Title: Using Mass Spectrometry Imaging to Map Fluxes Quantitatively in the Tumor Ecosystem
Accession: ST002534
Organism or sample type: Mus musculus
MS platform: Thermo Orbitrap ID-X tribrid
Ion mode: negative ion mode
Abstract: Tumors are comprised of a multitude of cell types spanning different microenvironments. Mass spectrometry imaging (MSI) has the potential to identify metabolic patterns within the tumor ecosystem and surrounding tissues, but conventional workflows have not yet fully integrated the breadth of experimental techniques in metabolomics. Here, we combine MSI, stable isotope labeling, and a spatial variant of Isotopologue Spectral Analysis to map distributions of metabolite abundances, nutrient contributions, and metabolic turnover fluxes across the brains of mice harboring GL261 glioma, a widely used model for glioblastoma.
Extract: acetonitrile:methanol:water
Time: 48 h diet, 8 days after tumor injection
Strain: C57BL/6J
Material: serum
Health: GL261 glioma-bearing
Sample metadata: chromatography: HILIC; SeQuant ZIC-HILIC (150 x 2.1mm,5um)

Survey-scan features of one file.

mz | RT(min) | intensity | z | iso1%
630.333 | 1.67 | 4.0e4 | - | -
600.412 | 1.67 | 3.9e4 | - | -
166.055 | 1.67 | 3.5e4 | - | -
599.408 | 1.67 | 3.5e4 | - | -
524.279 | 1.67 | 3.2e4 | - | -
601.415 | 1.67 | 2.9e4 | - | -
298.943 | 1.67 | 2.4e4 | - | -
602.418 | 1.67 | 2.2e4 | - | -
362.970 | 1.67 | 1.9e4 | - | -
123.903 | 1.67 | 1.9e4 | - | -
633.343 | 1.67 | 1.7e4 | - | -
294.179 | 1.67 | 1.6e4 | - | -
159.066 | 1.67 | 1.5e4 | - | -
114.937 | 1.67 | 1.3e4 | - | -
478.295 | 1.67 | 1.2e4 | - | -
99.926 | 1.67 | 1.2e4 | - | -
187.097 | 1.67 | 1.1e4 | - | -
265.147 | 1.67 | 1.1e4 | - | -
212.979 | 1.67 | 1.0e4 | - | -
236.105 | 1.67 | 9.8e3 | - | -
482.316 | 1.67 | 8.8e3 | - | -
622.299 | 1.67 | 8.7e3 | - | -
424.970 | 1.67 | 8.5e3 | - | -
125.899 | 1.67 | 6.8e3 | - | -
185.083 | 1.67 | 6.7e3 | - | -
333.155 | 1.67 | 6.3e3 | - | -
188.047 | 1.67 | 6.2e3 | - | -
503.303 | 1.67 | 5.7e3 | - | -
131.990 | 1.67 | 5.6e3 | - | -
607.337 | 1.71 | 1.2e5 | 1 | 34
293.176 | 1.71 | 9.7e4 | 1 | 10
78.959 | 1.71 | 8.5e4 | - | -
591.381 | 1.71 | 8.1e4 | - | -
590.378 | 1.71 | 8.0e4 | - | -
500.279 | 1.71 | 7.9e4 | 1 | 39
116.929 | 1.71 | 7.7e4 | - | -
592.384 | 1.71 | 6.6e4 | - | -
593.388 | 1.71 | 6.0e4 | - | -
606.333 | 1.71 | 5.6e4 | - | -
409.237 | 1.71 | 5.5e4 | 1 | 39
436.247 | 1.71 | 5.3e4 | 1 | 16
598.404 | 1.71 | 4.3e4 | - | -
597.401 | 1.71 | 4.1e4 | - | -
595.395 | 1.71 | 4.1e4 | - | -
527.289 | 1.71 | 4.0e4 | 1 | 52
339.200 | 1.71 | 3.8e4 | - | -
596.398 | 1.71 | 3.8e4 | - | -
503.289 | 1.71 | 3.7e4 | 1 | 34
225.163 | 1.71 | 3.1e4 | - | -
525.283 | 1.71 | 2.5e4 | - | -
411.244 | 1.71 | 2.4e4 | - | -
480.349 | 1.71 | 2.3e4 | 1 | 36
297.153 | 1.71 | 2.3e4 | - | -
415.257 | 1.71 | 2.3e4 | - | -
480.310 | 1.71 | 2.2e4 | - | -
437.268 | 1.71 | 2.0e4 | - | -
526.286 | 1.71 | 1.9e4 | - | -
177.022 | 1.71 | 1.9e4 | - | -
416.260 | 1.71 | 1.9e4 | - | -
459.253 | 1.71 | 1.9e4 | - | -
603.421 | 1.71 | 1.7e4 | 1 | 48
248.080 | 1.71 | 1.6e4 | - | -
326.187 | 1.71 | 1.6e4 | - | -
602.310 | 1.71 | 1.5e4 | 1 | 60
462.262 | 1.71 | 1.5e4 | - | -
417.264 | 1.71 | 1.5e4 | - | -
224.982 | 1.71 | 1.4e4 | - | -
440.279 | 1.71 | 1.4e4 | - | -
419.270 | 1.71 | 1.2e4 | - | -
573.352 | 1.71 | 1.2e4 | - | -
221.154 | 1.71 | 1.2e4 | - | -
483.320 | 1.71 | 1.2e4 | - | -
521.336 | 1.71 | 1.2e4 | - | -
543.343 | 1.71 | 1.1e4 | - | -
298.945 | 1.71 | 1.1e4 | - | -
473.283 | 1.71 | 1.0e4 | - | -
323.060 | 1.71 | 1.0e4 | - | -
236.096 | 1.71 | 1.0e4 | - | -
494.326 | 1.71 | 8.8e3 | - | -
611.369 | 1.71 | 8.7e3 | - | -
235.170 | 1.71 | 8.6e3 | - | -
285.134 | 1.71 | 8.6e3 | - | -
466.292 | 1.71 | 8.1e3 | - | -
423.284 | 1.71 | 7.9e3 | - | -
239.142 | 1.71 | 6.8e3 | - | -
457.236 | 1.71 | 6.4e3 | - | -
173.045 | 1.71 | 6.0e3 | - | -
341.270 | 1.71 | 5.4e3 | - | -
242.175 | 1.71 | 4.3e3 | - | -
82.954 | 1.74 | 1.3e5 | - | -
573.384 | 1.74 | 1.1e5 | 1 | 39
225.161 | 1.74 | 1.1e5 | - | -
433.237 | 1.74 | 8.3e4 | 1 | 42
325.185 | 1.74 | 7.2e4 | 1 | 23
311.169 | 1.74 | 7.1e4 | 1 | 13
182.989 | 1.74 | 6.1e4 | - | -
479.289 | 1.74 | 5.7e4 | 1 | 24
237.124 | 1.74 | 5.7e4 | - | -
412.247 | 1.74 | 5.2e4 | - | -
135.974 | 1.74 | 4.4e4 | - | -
94.982 | 1.74 | 4.2e4 | - | -
237.126 | 1.74 | 4.2e4 | - | -
123.902 | 1.74 | 3.5e4 | - | -
575.390 | 1.74 | 3.3e4 | - | -
502.286 | 1.74 | 3.3e4 | - | -
554.311 | 1.74 | 3.2e4 | 1 | 49
159.920 | 1.74 | 3.0e4 | - | -
455.289 | 1.74 | 2.6e4 | - | -
114.936 | 1.74 | 2.5e4 | - | -
413.250 | 1.74 | 2.5e4 | - | -
452.279 | 1.74 | 2.4e4 | 1 | 48
542.348 | 1.74 | 2.2e4 | - | -
451.329 | 1.74 | 2.0e4 | - | -
578.311 | 1.74 | 2.0e4 | - | -
438.262 | 1.74 | 2.0e4 | - | -
136.974 | 1.74 | 1.9e4 | - | -
125.900 | 1.74 | 1.8e4 | - | -
454.285 | 1.74 | 1.8e4 | - | -
418.266 | 1.74 | 1.8e4 | - | -
579.314 | 1.74 | 1.5e4 | - | -
135.969 | 1.74 | 1.5e4 | - | -
474.264 | 1.74 | 1.5e4 | - | -
457.296 | 1.74 | 1.5e4 | - | -
540.333 | 1.74 | 1.5e4 | 1 | 53
458.299 | 1.74 | 1.3e4 | - | -
518.326 | 1.74 | 1.3e4 | 1 | 42
135.975 | 1.74 | 1.3e4 | - | -
420.274 | 1.74 | 1.3e4 | - | -
98.956 | 1.74 | 1.2e4 | - | -
180.033 | 1.74 | 1.2e4 | - | -
95.952 | 1.74 | 1.2e4 | - | -
557.356 | 1.74 | 1.2e4 | - | -
554.348 | 1.74 | 1.1e4 | - | -
439.265 | 1.74 | 9.8e3 | - | -
422.280 | 1.74 | 9.1e3 | - | -
460.306 | 1.74 | 8.8e3 | - | -
171.066 | 1.74 | 8.1e3 | - | -
425.292 | 1.74 | 7.3e3 | - | -
484.323 | 1.74 | 7.1e3 | - | -
127.948 | 1.74 | 6.7e3 | - | -
440.269 | 1.74 | 6.4e3 | - | -
136.970 | 1.74 | 5.2e3 | - | -
79.958 | 1.77 | 1.4e5 | - | -
129.056 | 1.77 | 1.1e5 | - | -
88.012 | 1.77 | 6.3e4 | - | -
121.030 | 1.77 | 6.1e4 | - | -
79.957 | 1.77 | 2.7e4 | - | -
173.424 | 1.77 | 2.2e4 | - | -
145.051 | 1.77 | 1.9e4 | - | -
96.960 | 1.77 | 1.1e4 | - | -
248.082 | 1.77 | 9.6e3 | - | -
116.934 | 1.77 | 9.5e3 | - | -
127.040 | 1.77 | 9.1e3 | - | -
465.323 | 1.77 | 8.5e3 | - | -
115.040 | 1.80 | 9.5e4 | - | -
158.061 | 1.80 | 6.7e4 | - | -
117.056 | 1.80 | 5.0e4 | - | -
174.056 | 1.80 | 3.0e4 | - | -
162.984 | 1.80 | 2.4e4 | - | -
101.024 | 1.80 | 2.0e4 | - | -
269.251 | 1.80 | 1.4e4 | - | -
143.109 | 1.80 | 1.4e4 | - | -
378.243 | 1.84 | 1.3e5 | 1 | 24
125.036 | 1.84 | 6.0e4 | - | -
222.078 | 1.84 | 4.2e4 | - | -
376.227 | 1.84 | 2.8e4 | - | -
130.051 | 1.84 | 1.8e4 | - | -
255.242 | 1.84 | 1.1e4 | - | -
158.128 | 1.84 | 4.7e3 | - | -
204.069 | 1.87 | 5.9e4 | - | -
202.054 | 1.87 | 4.7e4 | - | -
188.046 | 1.87 | 4.7e4 | - | -
94.982 | 1.87 | 4.1e4 | - | -
192.067 | 1.87 | 3.6e4 | - | -
104.044 | 1.87 | 3.6e4 | - | -
219.107 | 1.87 | 3.4e4 | - | -
316.740 | 1.87 | 3.1e4 | - | -
215.838 | 1.87 | 3.1e4 | - | -
380.258 | 1.87 | 2.7e4 | - | -
222.080 | 1.87 | 2.6e4 | - | -
76.971 | 1.87 | 2.5e4 | - | -
88.041 | 1.87 | 2.4e4 | - | -
130.931 | 1.87 | 2.3e4 | - | -
221.031 | 1.87 | 2.0e4 | - | -
227.051 | 1.87 | 1.7e4 | - | -
96.978 | 1.87 | 1.7e4 | - | -
103.043 | 1.87 | 1.6e4 | - | -
318.739 | 1.87 | 1.6e4 | - | -
83.026 | 1.87 | 1.5e4 | - | -
101.061 | 1.87 | 1.4e4 | - | -
76.972 | 1.87 | 1.4e4 | - | -
390.283 | 1.87 | 1.4e4 | - | -
96.960 | 1.87 | 1.4e4 | - | -
775.683 | 1.87 | 1.1e4 | - | -
107.054 | 1.87 | 1.1e4 | - | -
203.065 | 1.87 | 1.0e4 | - | -
78.967 | 1.87 | 1.0e4 | - | -
224.804 | 1.87 | 9.2e3 | - | -
188.906 | 1.87 | 8.5e3 | - | -
203.071 | 1.87 | 8.5e3 | - | -
